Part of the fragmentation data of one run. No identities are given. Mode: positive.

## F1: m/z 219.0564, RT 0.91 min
112.989 6
131.972 8
134.061 14
146.994 7
154.074 20
173.049 6
179.003 6
191.056 12
192.059 7
207.050 6
207.071 7
209.067 5
210.069 7
217.104 100

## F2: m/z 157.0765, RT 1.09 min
96.961 53
97.970 100
113.964 39
114.046 74
116.977 58
124.969 50
128.951 50
135.941 53
143.015 66
149.976 53

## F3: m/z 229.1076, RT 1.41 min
105.044 8
129.969 7
134.967 6
143.997 6
145.928 9
159.966 11
162.009 7
163.940 10
176.118 9
181.953 10
183.952 7
186.957 7
187.987 7
189.932 7
191.176 6
199.177 8
204.964 5
227.174 9
229.106 100

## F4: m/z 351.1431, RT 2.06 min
112.993 4
132.990 4
146.994 4
226.073 4
291.021 7
307.105 3
308.240 5
313.204 4
331.234 4
331.976 4
349.142 9
351.140 100

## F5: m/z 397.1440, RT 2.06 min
127.008 9
134.019 9
145.025 9
163.028 9
175.027 7
181.039 6
189.038 12
193.044 14
237.060 21
264.087 7
281.182 7
316.158 7
351.134 100
352.138 27
353.147 7
374.276 9

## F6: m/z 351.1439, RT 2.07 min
100.992 64
112.993 73
205.951 61
309.180 58
347.190 64
349.138 100

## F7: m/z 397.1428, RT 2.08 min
100.991 9
102.090 9
112.991 14
115.005 8
137.016 8
145.015 15
157.020 7
163.029 13
191.033 9
193.039 6
237.063 8
278.859 8
307.105 14
335.172 5
351.030 5
351.132 100
352.143 27
353.142 9
357.005 8

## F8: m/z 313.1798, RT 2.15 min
99.047 6
101.061 6
105.040 11
116.072 6
133.086 100
134.088 15
145.087 29
146.090 8
149.060 14
151.096 22
163.096 10
164.096 6
165.162 7
177.112 6
189.109 33
207.122 5
209.013 12
223.203 6
234.246 8
248.003 8
251.153 7
269.162 8
271.264 6
283.169 11
288.939 8
289.040 6
313.183 37

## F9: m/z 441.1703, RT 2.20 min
131.003 6
145.024 8
156.022 5
161.016 6
163.027 9
175.024 8
189.048 11
201.191 7
219.054 13
237.057 5
263.067 7
263.090 9
306.128 5
311.175 5
341.005 5
363.156 4
395.160 100
396.162 36
397.160 8
398.172 6
400.276 4
402.269 6
412.227 5

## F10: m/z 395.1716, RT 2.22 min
119.001 2
137.006 2
171.034 2
175.025 4
256.088 3
295.823 2
307.098 2
330.283 3
336.155 2
368.158 2
377.328 2
391.245 2
393.170 1
393.292 2
395.167 100

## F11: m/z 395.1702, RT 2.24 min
100.991 2
149.021 2
159.971 3
219.055 3
254.056 2
307.190 2
327.886 2
329.002 2
336.844 2
347.189 3
351.132 2
354.237 3
393.173 4
395.166 100

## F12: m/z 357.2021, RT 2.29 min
101.060 24
133.086 100
134.093 18
145.088 23
151.095 25
189.111 50
195.121 17
215.136 20
233.133 51
251.151 27
269.161 22
287.353 33
295.177 19
309.148 17
343.164 17

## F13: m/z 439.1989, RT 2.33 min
145.026 2
160.102 2
219.049 4
227.939 2
263.077 2
279.281 2
318.928 2
339.209 2
396.203 2
415.268 3
436.529 1
437.247 1
439.194 100

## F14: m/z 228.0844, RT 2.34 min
116.965 8
128.963 8
129.972 7
131.945 7
132.957 7
134.976 8
140.956 8
141.963 7
142.979 6
153.040 9
154.042 16
159.946 7
161.941 7
163.941 7
164.984 6
173.985 7
174.063 8
178.995 8
179.062 8
184.951 9
186.959 22
190.064 9
203.002 8
204.969 6
207.014 6
208.062 7
211.145 7
228.084 100

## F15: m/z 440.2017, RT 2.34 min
129.988 8
145.014 8
155.983 9
189.046 10
219.049 10
263.088 8
349.874 8
352.198 9
437.127 8
437.201 10
438.216 8
438.660 8
440.196 100

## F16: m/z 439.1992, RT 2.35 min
100.988 2
145.014 1
181.052 2
307.096 2
378.239 1
382.260 2
398.231 1
400.270 1
405.918 2
425.467 2
437.193 4
439.194 100

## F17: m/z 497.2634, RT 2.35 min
199.174 81
228.795 85
366.930 92
383.224 100
412.812 73
419.443 89
448.001 73

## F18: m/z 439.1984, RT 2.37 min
117.050 5
189.038 4
294.134 4
323.997 5
344.122 6
375.218 4
379.195 4
379.881 4
384.132 4
421.368 5
437.208 6
439.192 100

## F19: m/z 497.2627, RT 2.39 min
341.242 2
385.888 2
412.870 2
477.272 3
495.304 2
497.258 100

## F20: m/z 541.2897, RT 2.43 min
120.079 7
246.948 7
268.982 6
287.144 7
313.981 6
366.036 6
399.892 7
489.494 6
497.250 5
498.513 5
507.495 7
510.007 5
539.174 13
539.237 7
541.285 100

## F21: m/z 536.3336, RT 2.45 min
99.047 9
133.082 9
145.093 7
202.116 8
205.015 8
219.126 7
233.141 7
251.152 13
252.148 7
258.934 7
269.168 7
273.139 8
307.176 20
351.211 11
413.294 8
431.247 15
467.244 65
468.248 23
469.252 11
476.252 8
489.232 23
498.185 7
501.198 8
511.500 8
519.303 100
520.305 30
521.309 10
536.327 23

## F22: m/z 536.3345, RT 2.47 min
145.085 16
177.093 9
177.115 7
219.123 8
233.137 8
239.146 9
322.856 9
339.193 8
431.250 6
445.255 7
467.249 75
468.251 24
469.259 7
489.229 16
490.229 7
499.163 6
501.281 5
519.300 100
519.417 13
520.307 35
521.306 12
522.303 9

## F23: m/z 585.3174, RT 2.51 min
284.921 3
329.095 3
377.189 3
391.202 2
463.251 3
464.250 3
506.940 3
508.842 2
566.349 3
570.707 3
583.202 11
585.309 100

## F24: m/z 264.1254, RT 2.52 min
100.991 24
101.989 26
111.116 24
114.950 23
118.022 27
125.037 32
139.053 23
141.048 30
145.018 100
154.050 30
161.059 28
163.029 41
167.069 34
175.030 39
176.068 24
189.049 23
189.079 26
198.082 89
204.971 30
207.055 43
215.971 27
219.056 95
220.051 32
220.096 43
220.122 27
242.118 35
251.083 32
257.120 27

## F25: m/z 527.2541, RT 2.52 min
337.907 100
466.308 91
525.235 82

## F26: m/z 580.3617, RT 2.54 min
132.930 6
145.088 6
189.107 11
207.122 6
237.063 6
239.082 6
263.143 7
264.142 6
268.164 6
275.164 6
279.059 6
307.174 9
404.062 8
411.130 8
411.985 6
413.233 11
439.808 6
458.259 8
511.273 39
512.166 6
512.278 15
533.251 14
534.260 9
535.274 7
563.328 100
564.331 51
565.331 14
580.354 27

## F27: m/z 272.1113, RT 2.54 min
103.958 9
116.967 11
122.970 9
154.999 11
158.964 9
159.986 9
160.989 8
162.967 9
170.149 8
179.003 8
183.182 8
192.067 10
198.185 9
200.955 8
204.004 8
205.014 8
207.020 8
210.905 9
217.016 9
218.027 11
223.029 9
234.974 8
235.026 8
235.087 8
241.087 9
248.038 6
249.043 8
272.109 100

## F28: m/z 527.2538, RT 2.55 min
219.051 36
287.117 40
337.110 42
371.403 43
469.999 57
515.004 40
519.019 36
525.251 100

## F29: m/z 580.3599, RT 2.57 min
131.071 4
133.087 15
149.028 5
177.114 7
189.114 11
207.118 4
233.138 7
263.149 7
277.169 6
413.285 4
457.261 5
461.879 4
511.273 22
512.275 13
519.322 4
533.253 13
557.058 4
563.327 100
564.325 40
565.337 14
580.352 21

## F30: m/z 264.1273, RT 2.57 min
100.993 13
116.988 19
126.040 16
132.042 17
139.051 100
143.105 16
145.019 14
145.053 17
146.962 15
148.972 16
152.059 33
156.050 19
160.054 16
161.064 17
163.029 40
167.063 15
168.906 16
189.040 31
189.077 32
205.039 17
207.055 15
212.122 24
219.051 16
229.824 15
233.064 25
251.079 13
256.138 29

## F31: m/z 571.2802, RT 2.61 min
414.082 3
453.945 3
463.415 3
512.242 3
526.491 3
528.519 3
530.010 3
530.857 3
540.793 3
571.272 100

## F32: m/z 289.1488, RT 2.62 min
98.976 15
132.001 15
132.042 15
163.028 15
172.089 19
172.992 15
178.065 17
179.055 23
184.082 15
195.110 14
198.076 18
200.082 15
220.060 14
225.019 15
226.110 15
237.055 17
243.110 16
248.125 17
248.992 18
253.084 15
263.083 14
264.123 17
268.115 21
273.135 15
279.139 15
280.056 17
286.137 36
287.140 100

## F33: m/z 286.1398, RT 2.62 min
97.065 1
140.119 1
149.020 1
154.056 1
158.063 1
161.064 1
163.032 3
167.060 1
176.028 1
183.074 1
189.042 1
190.047 1
203.109 2
204.096 1
207.053 1
215.057 2
219.054 2
220.057 1
220.096 1
233.067 2
237.949 1
242.107 2
257.257 1
263.080 4
264.223 1
277.092 2
278.152 1
286.136 100

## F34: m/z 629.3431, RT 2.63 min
233.137 2
325.835 2
349.089 2
360.171 2
435.241 2
510.085 2
551.488 3
555.614 2
572.018 3
595.220 2
605.509 2
611.359 3
625.377 2
629.338 100

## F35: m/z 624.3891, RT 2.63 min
101.057 5
107.066 6
133.086 8
177.114 6
187.096 5
191.123 6
205.013 7
233.136 5
251.151 6
263.146 8
313.188 5
345.193 6
361.183 5
402.245 6
406.086 7
541.269 5
555.301 46
556.305 23
557.313 8
563.335 6
577.279 15
578.272 5
603.466 7
607.354 100
608.357 19
609.361 16

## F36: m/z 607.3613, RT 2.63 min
101.061 11
133.082 9
134.093 8
139.079 10
145.089 9
177.112 9
181.036 10
183.104 9
189.057 11
189.114 8
195.123 9
207.122 8
233.137 9
239.151 10
240.153 8
251.155 13
262.819 9
295.174 13
307.190 10
315.924 9
357.210 9
383.224 10
413.229 9
439.259 9
457.264 9
524.090 9
563.342 13
607.356 100

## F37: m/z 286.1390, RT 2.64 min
101.026 1
123.000 2
126.046 1
145.052 2
151.054 1
161.061 1
163.025 3
167.061 1
176.073 1
183.088 2
189.041 4
189.079 1
198.082 3
219.051 2
220.093 3
225.120 2
233.070 3
233.108 2
237.063 6
242.111 1
256.138 2
263.079 3
264.122 4
265.125 2
267.149 2
277.092 3
278.156 5
286.136 100

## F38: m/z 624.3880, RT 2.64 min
133.087 9
139.076 9
145.081 15
146.091 11
157.086 10
189.112 10
215.136 11
239.143 10
243.116 9
290.163 8
295.173 8
340.198 9
345.193 9
413.119 6
425.159 9
486.126 9
519.295 9
525.290 9
555.303 47
556.303 21
557.302 15
577.277 12
589.351 13
604.042 10
607.354 100
608.355 57
609.359 22
624.380 29

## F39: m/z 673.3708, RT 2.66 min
555.005 3
555.304 5
585.295 3
622.009 3
629.264 4
635.975 4
649.128 4
652.395 3
653.394 2
670.419 2
673.362 100

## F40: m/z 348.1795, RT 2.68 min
133.087 4
174.092 3
189.046 3
198.880 3
207.057 4
223.081 4
239.088 3
240.140 3
284.904 3
288.831 4
300.926 3
315.179 3
337.182 16
337.686 14
338.164 5
338.193 3
339.176 3
345.252 4
345.670 9
346.170 5
346.331 3
346.668 4
348.177 100

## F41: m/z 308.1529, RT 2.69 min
131.035 1
132.042 1
133.045 2
145.014 3
145.050 2
163.029 2
167.063 3
175.026 1
176.065 2
183.087 1
189.042 4
189.080 4
203.106 3
207.054 4
211.087 1
215.061 1
219.054 5
220.099 2
233.068 2
236.146 1
247.132 2
251.080 1
263.080 7
264.119 4
286.139 2
289.173 6
300.168 5
308.149 100

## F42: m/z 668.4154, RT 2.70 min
133.084 18
177.112 7
202.013 7
239.094 7
248.879 7
253.866 7
269.096 8
277.166 7
337.100 7
357.212 7
401.237 7
499.170 7
528.072 8
569.317 13
570.309 13
573.518 9
599.325 67
600.326 20
600.388 7
601.321 18
607.448 7
621.312 17
622.316 8
631.269 11
651.378 100
652.381 25
653.385 9
668.408 49

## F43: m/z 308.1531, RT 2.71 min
133.086 3
145.021 2
145.090 2
150.076 2
154.057 2
160.054 2
161.062 2
163.027 2
180.069 2
181.098 2
185.033 2
188.937 2
189.045 6
198.076 2
212.088 2
215.142 2
219.053 2
220.097 2
233.104 2
237.077 2
247.135 3
251.086 2
263.077 3
264.122 2
286.127 2
289.174 2
300.168 12
308.150 100

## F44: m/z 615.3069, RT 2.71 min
435.043 4
478.164 5
483.067 4
496.788 5
529.786 4
540.304 4
613.299 3
615.298 100

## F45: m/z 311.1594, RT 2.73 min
121.107 7
193.005 6
194.101 6
210.121 5
215.057 5
235.996 6
255.233 6
269.142 5
277.096 6
287.946 6
300.170 6
300.670 9
301.167 5
308.146 5
309.150 13
309.270 4
311.157 100

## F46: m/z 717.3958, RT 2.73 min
236.822 4
247.138 3
361.202 4
394.993 4
448.123 4
514.833 4
600.344 4
641.220 4
696.403 8
697.412 3
699.418 4
713.460 3
714.445 5
717.388 100

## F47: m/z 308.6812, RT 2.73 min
145.019 24
148.059 26
152.057 22
159.080 23
163.028 20
167.061 22
174.071 25
181.092 23
189.037 38
189.082 30
191.038 23
196.081 27
214.131 24
225.125 23
233.072 23
234.065 26
247.140 28
255.077 22
259.087 26
263.098 24
264.123 24
277.129 25
289.182 25
291.167 22
293.080 27
298.190 27
300.168 100
300.671 33

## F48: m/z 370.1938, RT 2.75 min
102.084 3
133.088 7
151.093 4
187.012 3
199.998 4
220.057 4
253.134 4
257.139 4
274.923 4
287.144 4
306.165 4
307.114 4
310.314 3
337.198 4
337.677 3
345.669 5
348.121 3
358.943 3
359.198 48
359.700 14
360.206 9
363.655 3
367.174 10
367.685 16
368.133 3
368.194 4
368.673 3
370.189 100

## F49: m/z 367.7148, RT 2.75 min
154.067 12
163.023 8
165.088 7
193.040 7
207.130 8
218.106 8
221.931 8
240.122 7
242.110 8
257.129 8
284.147 9
301.140 8
304.121 7
307.116 11
314.136 7
327.183 8
328.165 8
328.665 9
335.102 7
336.166 10
348.209 10
356.728 7
359.197 100
359.697 23
360.202 10
360.702 8
365.136 32
366.143 8

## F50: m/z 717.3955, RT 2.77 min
309.123 3
404.953 3
421.204 3
521.159 4
524.405 4
594.886 4
595.329 2
596.332 6
611.305 3
621.380 2
668.494 4
672.200 4
696.425 5
697.403 6
698.420 4
714.440 4
715.290 5
717.388 100

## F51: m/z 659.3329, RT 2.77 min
145.016 5
250.050 6
265.087 5
319.863 5
390.297 6
506.034 5
510.336 5
545.171 5
580.116 6
599.550 5
610.337 6
613.766 6
659.327 100

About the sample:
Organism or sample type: Homo sapiens
MS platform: maXis
Sample: material: skin swab
Dataset: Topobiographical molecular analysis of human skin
